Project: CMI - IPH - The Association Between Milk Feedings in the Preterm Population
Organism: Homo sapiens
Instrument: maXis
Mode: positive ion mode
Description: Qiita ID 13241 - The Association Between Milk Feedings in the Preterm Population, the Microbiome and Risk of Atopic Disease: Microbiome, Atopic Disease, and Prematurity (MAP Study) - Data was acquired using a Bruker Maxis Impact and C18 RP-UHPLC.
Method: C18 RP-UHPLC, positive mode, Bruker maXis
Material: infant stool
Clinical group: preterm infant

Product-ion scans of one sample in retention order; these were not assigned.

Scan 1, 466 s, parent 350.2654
81.0726=0.06,84.0167=0.08,93.0219=0.22,95.0875=0.10,98.9769=0.04,99.0233=0.11,102.0284=0.06,109.1039=0.09,
112.0305=0.77,112.9929=0.06,114.0259=0.04,121.0355=0.35,123.1190=0.04,131.0040=0.56,132.0083=0.05,134.9974=0.05,
149.0148=0.50,167.0251=0.21,223.0526=0.57,224.0604=0.05,231.1498=0.09,233.1169=0.04,295.1986=0.33,296.2029=0.05,
313.2115=0.34,314.2113=0.07,331.2229=1.00,332.2268=0.13

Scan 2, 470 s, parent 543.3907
83.0874=0.35,89.0619=0.47,93.0728=0.31,95.0866=0.32,97.0664=0.51,117.0934=0.69,123.0445=0.92,123.0835=0.45,
137.0622=0.57,165.0516=0.33,165.0913=0.36,171.0362=0.32,175.1359=0.78,179.0719=0.41,181.0861=0.54,189.0461=0.33,
195.1018=0.46,209.0832=0.64,223.0967=0.50,237.1134=0.41,255.1241=0.47,267.1274=0.30,311.1938=0.33,313.2018=0.31,
331.2191=0.33,337.1090=0.31,389.2541=0.92,447.3045=1.00,487.3260=0.31,505.3471=0.44,506.3512=0.35,541.3858=0.34

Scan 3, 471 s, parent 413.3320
95.0885=0.07,97.0682=0.04,107.0868=0.04,109.1029=0.05,119.0863=0.06,123.0428=0.05,123.1212=0.04,137.0993=0.06,
139.0783=0.04,145.1014=0.04,147.1207=0.04,209.0832=0.09,223.0974=0.08,283.1212=0.05,295.2019=0.06,313.2102=0.06,
331.2228=0.14,367.2076=0.05,368.2054=0.04,411.3659=0.05,413.3322=1.00

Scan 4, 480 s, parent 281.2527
67.0564=0.10,69.0713=0.24,79.0553=0.27,81.0715=0.55,83.0870=0.41,91.0554=0.31,93.0719=0.33,95.0876=1.00,
96.0912=0.12,97.0659=0.24,97.1031=0.26,105.0718=0.32,107.0871=0.46,109.1031=0.53,110.1059=0.10,119.0878=0.41,
121.1025=0.37,123.0822=0.14,123.1189=0.19,125.0983=0.11,133.1031=0.66,135.1198=0.30,137.0976=0.14,137.1359=0.21,
147.1194=0.65,149.0253=0.15,149.1341=0.24,151.1153=0.15,151.1495=0.10,161.1352=0.27,163.1497=0.15,165.1294=0.12,
175.1517=0.22,179.1445=0.11,189.1691=0.12,245.2294=0.17

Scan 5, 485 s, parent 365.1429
107.0886=0.06,121.0648=0.19,123.0825=0.11,139.0744=0.05,181.0854=0.07,209.0810=0.08,223.0953=0.06,243.0998=0.08,
319.1988=0.06,337.2087=0.13,365.1426=1.00

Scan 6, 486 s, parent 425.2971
107.0864=0.06,123.0444=0.10,123.0833=0.07,125.0648=0.07,137.0969=0.06,157.0193=0.05,165.0917=0.05,180.9923=0.08,
181.0843=0.07,223.0947=0.07,235.1388=0.07,237.1129=0.06,293.1497=0.04,295.1549=0.05,425.2966=1.00

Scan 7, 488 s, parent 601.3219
159.0205=0.02,177.0317=0.02,179.0707=0.16,180.0746=0.01,213.0328=0.02,215.0479=0.02,233.0935=0.01,241.0266=0.01,
259.0389=0.20,260.0414=0.02,287.1073=0.01,315.1027=0.48,316.1069=0.07,317.1075=0.01,333.1100=0.01,365.1425=0.01,
369.1144=0.01,371.1280=0.01,397.1122=0.02,399.2008=0.01,425.1784=0.02,427.1922=0.02,443.1888=0.06,444.1933=0.01,
445.2039=0.02,471.1856=0.11,472.1858=0.03,499.2529=0.14,500.2574=0.04,501.2694=0.06,527.2484=0.19,528.2512=0.05,
545.2570=0.16,546.2616=0.05,547.2664=0.01,601.3221=1.00

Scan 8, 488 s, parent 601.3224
159.0209=0.02,177.0316=0.03,179.0708=0.19,180.0744=0.02,197.0810=0.02,213.0330=0.02,215.0492=0.02,231.0441=0.01,
241.0289=0.02,259.0386=0.25,260.0410=0.02,277.0500=0.01,315.1027=0.52,316.1063=0.08,333.1132=0.01,369.1147=0.02,
371.1283=0.02,397.1098=0.02,415.1199=0.02,425.1807=0.02,427.1937=0.02,443.1894=0.06,444.1954=0.02,445.2045=0.02,
471.1838=0.12,472.1907=0.03,489.1992=0.01,499.2522=0.19,500.2577=0.06,501.2665=0.06,502.2688=0.01,527.2487=0.18,
528.2518=0.06,545.2583=0.18,546.2604=0.05,601.3227=1.00

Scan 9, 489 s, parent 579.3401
134.9860=0.02,145.0069=0.03,152.9972=0.10,162.9820=0.10,170.9864=0.01,173.0031=0.01,180.9926=0.53,181.9967=0.02,
188.9974=0.03,191.0138=0.04,199.0036=0.09,207.0103=0.03,216.9933=0.15,217.9964=0.01,219.0091=0.10,235.0040=0.44,
236.0084=0.03,237.0563=0.07,244.9888=0.22,245.9918=0.01,262.9996=1.00,264.0035=0.09,265.0013=0.01,275.0719=0.04,
281.0109=0.05,291.0671=0.04,293.1195=0.03,319.0634=0.13,320.0662=0.02,337.0755=0.03,347.1305=0.02,375.1268=0.04,
393.1372=0.04,449.2036=0.07,450.2034=0.01

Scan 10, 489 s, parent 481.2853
99.0449=0.05,121.1022=0.06,123.0434=0.07,123.0821=0.10,163.0788=0.06,177.0915=0.06,179.0694=0.05,181.0880=0.08,
197.0851=0.06,221.1197=0.06,237.1138=0.05,251.1327=0.05,319.1956=0.04,423.2117=0.06,425.2189=0.09,479.2710=0.13,
481.2860=1.00

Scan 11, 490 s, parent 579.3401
134.9858=0.03,145.0067=0.04,152.9970=0.09,162.9819=0.12,180.9924=0.60,181.9949=0.03,182.9983=0.01,188.9971=0.05,
191.0130=0.03,199.0030=0.08,207.0092=0.03,216.9932=0.15,217.9990=0.01,219.0086=0.11,220.0122=0.01,235.0040=0.45,
236.0071=0.03,237.0559=0.08,244.9890=0.25,245.9926=0.02,262.9995=1.00,264.0020=0.10,265.0062=0.02,275.0738=0.02,
281.0102=0.02,291.0678=0.05,293.1204=0.03,319.0624=0.13,320.0676=0.02,337.0738=0.02,347.1329=0.02,375.1259=0.06,
393.1369=0.05,421.2053=0.02,449.2037=0.05,450.2079=0.01

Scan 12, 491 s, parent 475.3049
109.1030=0.05,127.0421=0.07,137.0604=0.07,197.0832=0.06,199.0269=0.11,227.2030=0.06,251.0514=0.88,252.0541=0.23,
307.1139=1.00,308.1163=0.19,363.1791=0.98,364.1819=0.19,419.2491=0.05,419.2776=0.06,423.2064=0.07,473.3325=0.07
